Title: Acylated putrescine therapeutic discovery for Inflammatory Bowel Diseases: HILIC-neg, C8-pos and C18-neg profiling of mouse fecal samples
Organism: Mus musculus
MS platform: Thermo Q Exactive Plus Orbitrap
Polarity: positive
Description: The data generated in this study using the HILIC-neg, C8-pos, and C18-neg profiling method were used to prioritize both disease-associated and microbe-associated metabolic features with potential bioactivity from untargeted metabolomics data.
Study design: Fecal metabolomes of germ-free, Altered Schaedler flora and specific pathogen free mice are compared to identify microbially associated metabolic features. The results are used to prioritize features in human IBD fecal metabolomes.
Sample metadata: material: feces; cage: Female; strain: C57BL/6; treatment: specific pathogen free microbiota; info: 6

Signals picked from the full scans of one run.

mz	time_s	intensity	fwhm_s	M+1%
780.570	458	7.1e5	9	-
306.277	458	6.2e5	68	-
766.229	458	4.2e5	8	-
648.473	458	3.5e5	9	-
751.554	458	5.3e5	7	-
578.679	458	9.3e5	6	-
765.226	458	9.0e5	7	131
589.435	458	6.4e5	7	-
578.427	458	6.3e5	9	-
783.592	458	4.2e5	5	40
999.736	458	4.1e5	9	106
544.509	459	1.5e6	4	40
647.972	459	5.2e5	6	-
412.415	459	4.2e5	4	-
567.923	459	5.8e5	7	-
447.276	459	3.5e5	4	-
750.551	459	1.1e6	7	123
578.930	459	6.6e5	6	-
379.289	459	3.1e5	3	-
395.368	459	3.0e5	5	-
657.826	459	1.7e6	10	109
637.465	459	7.2e5	7	-
637.216	459	6.1e5	7	-
579.181	459	3.2e5	7	-
556.666	460	7.9e5	7	-
636.460	460	7.4e5	10	58
611.536	460	1.6e6	7	38
567.672	460	8.7e5	7	40
383.367	460	4.0e5	4	28
690.568	460	3.4e5	5	-
492.441	460	3.3e5	4	31
740.520	460	9.4e5	4	56
461.360	460	9.0e5	4	34
977.722	460	5.9e5	9	95
648.222	460	4.7e5	7	-
735.875	460	1.3e6	9	-
751.219	460	1.1e6	8	-
843.275	460	3.4e5	7	113
688.551	460	3.0e5	5	-
591.498	460	3.0e5	8	-
626.711	461	3.7e5	6	-
828.599	461	4.5e5	7	135
736.209	462	1.7e6	8	17
404.389	462	1.7e6	3	29
956.713	462	7.6e5	9	-
556.415	462	7.5e5	7	75
722.203	462	6.4e5	7	-
843.944	462	3.6e5	6	-
978.726	462	3.4e5	10	-
546.161	462	3.0e5	4	-
626.209	462	6.9e5	8	-
432.441	462	4.3e5	3	-
557.167	462	3.1e5	7	-
736.878	462	6.3e5	6	-
572.525	462	4.2e5	4	34
388.366	462	1.4e6	3	15
614.952	462	6.3e5	8	-
814.594	462	5.6e5	4	-
829.268	462	4.5e5	7	-
678.509	462	3.0e5	12	-
736.584	462	3.0e5	4	-
721.199	463	1.5e6	9	120
1073.285	463	3.3e5	8	82
368.389	463	1.6e6	4	18
736.544	463	1.2e6	8	-
955.709	463	1.1e6	10	109
431.352	463	9.3e5	5	32
471.431	463	8.9e5	3	31
626.459	463	6.0e5	6	-
438.347	463	3.6e5	4	-
814.927	463	3.2e5	7	-
415.357	463	1.3e6	5	-
604.196	463	9.6e5	7	47
443.410	463	3.6e5	4	-
445.423	463	1.3e6	6	22
615.202	463	1.0e6	7	43
545.408	463	7.6e5	6	56
751.715	463	5.5e5	4	-
534.402	463	5.5e5	8	-
447.383	463	5.3e5	5	36
397.347	463	3.4e5	4	35
707.527	464	6.9e5	7	-
1051.271	464	4.4e5	7	67
821.715	464	3.8e5	3	-
615.453	464	6.9e5	7	-
451.334	464	5.9e5	5	40
625.958	464	5.6e5	8	30
673.989	464	3.1e5	8	-
684.495	464	3.0e5	3	-
750.712	464	1.0e6	4	-
534.653	464	6.5e5	7	35
813.924	464	5.8e5	7	-
799.583	464	8.8e5	8	-
847.730	464	8.4e5	3	62
545.659	464	8.0e5	8	-
534.903	464	4.5e5	4	-
800.252	464	3.5e5	7	-
603.945	465	8.1e5	5	32
814.258	465	6.9e5	9	24
662.983	465	4.0e5	5	-
648.442	465	3.9e5	5	54
592.938	465	8.4e5	7	28
542.514	465	8.3e5	7	38
799.248	465	7.3e5	7	-
673.739	465	4.6e5	6	-
564.496	465	4.1e5	7	42
1050.769	465	3.8e5	5	-
1072.783	465	3.0e5	8	-
706.524	466	1.7e6	7	-
523.646	466	5.2e5	6	-
834.547	466	3.6e5	4	40
770.232	466	1.5e6	7	-
707.193	466	1.4e6	8	-
784.907	466	1.2e6	8	86
799.917	466	7.5e5	8	-
604.446	466	7.3e5	9	-
1006.743	466	4.2e5	8	112
458.457	466	3.8e5	4	31
877.631	466	3.0e5	7	-
691.849	466	1.8e6	10	128
427.415	466	1.8e6	5	30
593.189	466	1.0e6	8	50
662.732	466	5.3e5	6	-
770.900	466	4.9e5	8	-
1028.756	466	4.1e5	6	112
502.446	466	3.5e5	5	-
431.383	466	3.5e5	5	-
523.395	466	4.0e5	7	72
593.440	467	7.6e5	7	-
651.726	467	6.1e5	7	-
589.447	467	8.8e5	4	43
769.897	467	1.1e6	8	-
770.566	467	9.7e5	8	-
581.932	467	9.2e5	7	-
784.573	467	8.5e5	7	-
652.227	467	3.4e5	6	-
582.183	468	9.6e5	8	39
740.545	468	8.9e5	5	44
782.518	468	7.1e5	4	48
847.946	468	3.4e5	8	-
571.678	468	3.4e5	9	-
582.433	468	8.0e5	8	-
651.977	469	4.2e5	7	-
848.615	469	3.4e5	7	-
640.719	469	6.8e5	9	-
571.176	470	9.2e5	8	-
629.713	470	7.8e5	9	52
640.468	470	6.3e5	7	84
482.420	470	4.5e5	6	38
475.378	470	4.5e5	4	29
755.222	470	1.2e6	8	137
984.730	470	8.1e5	9	-
570.925	470	7.1e5	6	108
833.271	470	5.1e5	7	-
848.281	470	5.4e5	6	-
474.452	470	4.6e5	4	36
663.835	470	3.6e5	10	-
560.420	470	6.7e5	9	-
699.507	470	3.6e5	2	-
425.399	471	6.1e5	4	-
430.404	471	1.0e6	4	30
629.461	471	7.2e5	7	32
699.256	471	3.5e5	4	-
641.221	471	3.4e5	7	-
559.919	471	6.9e5	7	17
409.383	471	1.3e6	9	34
985.232	471	9.4e5	11	-
522.597	471	7.9e5	5	37
833.606	471	6.4e5	7	88
740.881	472	1.8e6	10	68
726.875	472	7.0e5	7	-
629.963	472	5.7e5	9	-
650.534	472	1.2e6	4	44
560.170	472	9.1e5	7	34
819.264	472	6.1e5	7	-
819.599	472	3.5e5	7	-
1079.790	472	3.4e5	6	98
725.871	473	1.7e6	8	115
716.523	473	1.1e6	5	47
458.420	473	9.6e5	3	31
985.733	473	6.8e5	8	-
510.488	473	5.4e5	4	40
427.393	473	5.0e5	10	35
492.477	473	3.0e5	4	-
727.209	473	3.0e5	8	-
618.455	473	7.3e5	7	101
548.912	473	6.7e5	9	23
618.706	473	1.1e6	8	57
818.595	473	6.6e5	7	150
538.156	473	6.3e5	6	-
752.565	473	5.0e5	3	53
672.457	473	3.6e5	5	45
617.514	473	3.4e5	5	-
299.258	474	1.1e6	6	-
554.515	474	7.6e5	5	-
522.488	474	5.7e5	4	38
706.598	474	5.2e5	6	-
540.499	474	4.8e5	4	43
427.378	474	4.7e5	6	28
692.582	474	4.6e5	3	63
317.269	474	4.2e5	5	-
538.407	474	4.2e5	6	-
562.480	474	3.8e5	3	39
1057.777	474	3.1e5	9	-
549.665	474	3.0e5	6	-
607.700	474	1.1e6	6	-
607.449	474	1.0e6	6	24
549.163	474	1.0e6	8	-
549.414	474	6.0e5	8	-
712.509	474	5.6e5	6	-
790.248	474	5.4e5	7	-
471.342	474	4.9e5	5	-
713.517	474	4.3e5	5	-
730.582	474	4.1e5	5	46
741.548	474	3.9e5	3	-
721.586	474	1.5e6	4	-
804.255	474	1.1e6	8	20
734.629	474	4.1e5	6	-
676.992	474	3.2e5	6	-
677.243	475	4.6e5	5	54
688.249	475	3.7e5	5	-
450.364	475	8.1e5	6	-
722.590	475	7.5e5	3	22
666.236	475	6.1e5	6	58
537.906	475	5.7e5	9	-
665.985	475	4.5e5	5	118
596.693	475	1.2e6	7	43
596.944	475	9.4e5	7	-
523.472	475	8.3e5	4	37
608.201	475	5.1e5	8	-
679.493	475	4.2e5	4	-
526.520	475	3.6e5	3	-
559.471	475	3.4e5	5	42
397.383	475	1.8e6	3	31
774.904	475	1.6e6	8	-
452.362	475	1.6e6	4	-
716.567	475	1.4e6	3	45
580.530	475	1.4e6	3	37
625.551	475	1.1e6	7	40
804.589	475	1.0e6	6	-
789.914	475	9.8e5	9	-
803.920	475	9.3e5	8	46
607.950	475	8.9e5	7	-
581.454	475	8.5e5	11	-
700.491	475	7.0e5	4	-
469.344	475	5.8e5	3	-
488.434	475	4.0e5	6	-
437.376	475	4.0e5	4	47
655.731	475	3.7e5	7	-
497.377	475	2.9e5	6	-
654.979	476	5.8e5	7	35
826.544	476	3.5e5	6	51
789.579	476	1.4e6	8	20
602.512	476	5.9e5	3	41
1035.764	476	4.4e5	5	81
527.150	476	4.2e5	6	-
534.489	476	3.2e5	4	-
481.383	476	2.9e5	3	-
774.569	476	1.2e6	9	50
655.480	476	8.7e5	5	-
596.442	476	8.7e5	8	-
655.230	476	8.5e5	8	-
644.474	476	8.2e5	6	-
395.367	476	7.5e5	4	30
425.378	476	6.4e5	5	-
574.482	476	6.2e5	6	-
447.360	476	4.4e5	3	33
698.556	476	4.0e5	3	48
582.458	476	3.6e5	11	-
585.436	477	8.2e5	8	92
552.499	477	5.0e5	4	-
789.245	477	1.2e6	8	-
453.394	477	6.6e5	4	30
1058.279	477	3.9e5	8	-
527.400	477	3.2e5	4	-
775.238	477	1.2e6	7	-
1036.266	477	4.8e5	9	35
628.551	477	4.0e5	4	-
484.436	477	8.5e5	3	33
415.394	477	3.9e5	4	-
497.358	477	3.1e5	4	-
760.897	478	5.7e5	9	-
430.425	478	3.3e5	4	-
775.907	478	3.0e5	6	-
682.848	478	1.1e6	10	-
516.144	478	3.9e5	6	-
442.405	478	3.1e5	5	-
761.231	478	3.0e5	7	-
759.894	478	1.3e6	8	130
644.223	478	8.2e5	8	50
643.972	478	7.2e5	7	-
585.686	479	9.9e5	9	44
632.966	479	6.6e5	7	37
852.618	479	4.7e5	5	120
574.680	479	1.2e6	8	-
633.216	479	1.0e6	7	-
1013.751	479	9.4e5	8	95
689.558	479	5.7e5	3	-
683.182	479	4.1e5	10	-
663.492	479	1.9e6	3	-
745.218	479	1.4e6	10	-
745.887	479	1.4e6	9	-
411.362	479	1.3e6	4	34
574.931	479	6.4e5	9	-
719.569	479	5.9e5	3	40
838.611	479	5.6e5	7	-
837.943	479	5.1e5	7	59
711.501	479	4.2e5	6	-
642.513	479	1.0e6	4	-
636.496	479	4.1e5	4	45
515.892	479	3.3e5	8	77
633.467	480	7.7e5	7	-
582.486	480	4.8e5	5	-
633.718	480	4.4e5	8	-
575.182	480	4.2e5	8	-
526.899	480	3.1e5	11	-
560.504	480	1.0e6	5	43
658.536	480	8.4e5	4	40
563.422	480	7.4e5	9	92
838.277	480	6.6e5	8	-
658.562	480	5.6e5	4	43
663.517	481	1.1e6	5	44
574.430	481	7.4e5	9	32
731.881	481	3.1e5	10	-
622.210	481	1.1e6	8	50
745.553	482	1.8e6	10	-
780.553	482	1.8e6	3	45
731.212	482	1.4e6	9	71
808.926	482	1.3e6	9	-
746.221	482	6.8e5	8	-
688.491	482	6.5e5	4	43
742.538	482	5.3e5	4	46
512.504	482	3.6e5	4	43
1086.798	482	3.3e5	8	112
823.267	482	6.7e5	8	150
765.527	482	5.9e5	4	51
430.403	482	4.1e5	3	28
563.673	482	9.8e5	7	42
621.959	482	8.6e5	8	105
610.953	482	8.2e5	8	31
797.536	482	6.2e5	6	-
552.918	482	5.8e5	8	-
691.753	482	4.0e5	7	-
435.360	483	1.8e6	4	35
552.667	483	8.7e5	9	40
732.598	483	1.3e6	4	43
808.592	483	8.0e5	8	-
665.655	483	5.2e5	4	53
669.991	483	4.4e5	7	-
796.533	483	1.2e6	6	-
611.203	483	1.1e6	8	-
754.580	483	1.1e6	4	50
809.261	483	8.2e5	8	-
611.454	483	8.0e5	7	-
669.740	483	6.2e5	7	48
680.997	483	4.1e5	7	-
794.251	484	1.3e6	9	-
680.746	484	4.6e5	7	-
600.448	484	8.9e5	9	-
809.595	485	4.2e5	8	-
886.976	485	3.9e5	6	-
1065.287	485	3.7e5	9	-
552.414	485	6.7e5	8	-
541.410	485	5.2e5	9	86
611.705	485	4.6e5	8	-
708.455	485	4.0e5	6	43
648.555	485	3.6e5	4	40
449.154	485	3.1e5	11	-
600.197	485	1.2e6	8	53
686.473	485	1.2e6	5	35
449.375	485	1.1e6	3	34
793.917	485	9.9e5	9	53
458.436	485	7.6e5	4	-
541.660	485	6.9e5	8	35
589.692	485	4.9e5	7	-
658.734	485	7.3e5	8	-
669.489	485	4.5e5	8	36
1064.785	485	3.3e5	8	-
871.965	485	3.2e5	7	148
599.946	486	9.1e5	8	-
658.483	486	5.9e5	8	107
523.472	486	4.8e5	6	29
1043.775	486	4.6e5	9	-
651.517	486	4.6e5	5	43
590.512	486	4.0e5	4	-
676.536	486	1.2e6	4	43
506.421	486	8.5e5	5	35
537.488	486	7.9e5	7	40
530.654	486	6.7e5	9	-
530.404	486	6.0e5	9	-
568.530	486	5.6e5	4	42
659.235	486	3.8e5	6	-
823.534	486	2.9e5	4	65
794.585	487	9.6e5	8	-
690.567	487	6.9e5	5	43
964.605	487	6.8e5	3	-
959.650	487	5.8e5	4	27
668.619	487	5.2e5	5	54
857.290	487	4.6e5	6	145
648.229	487	4.4e5	7	-
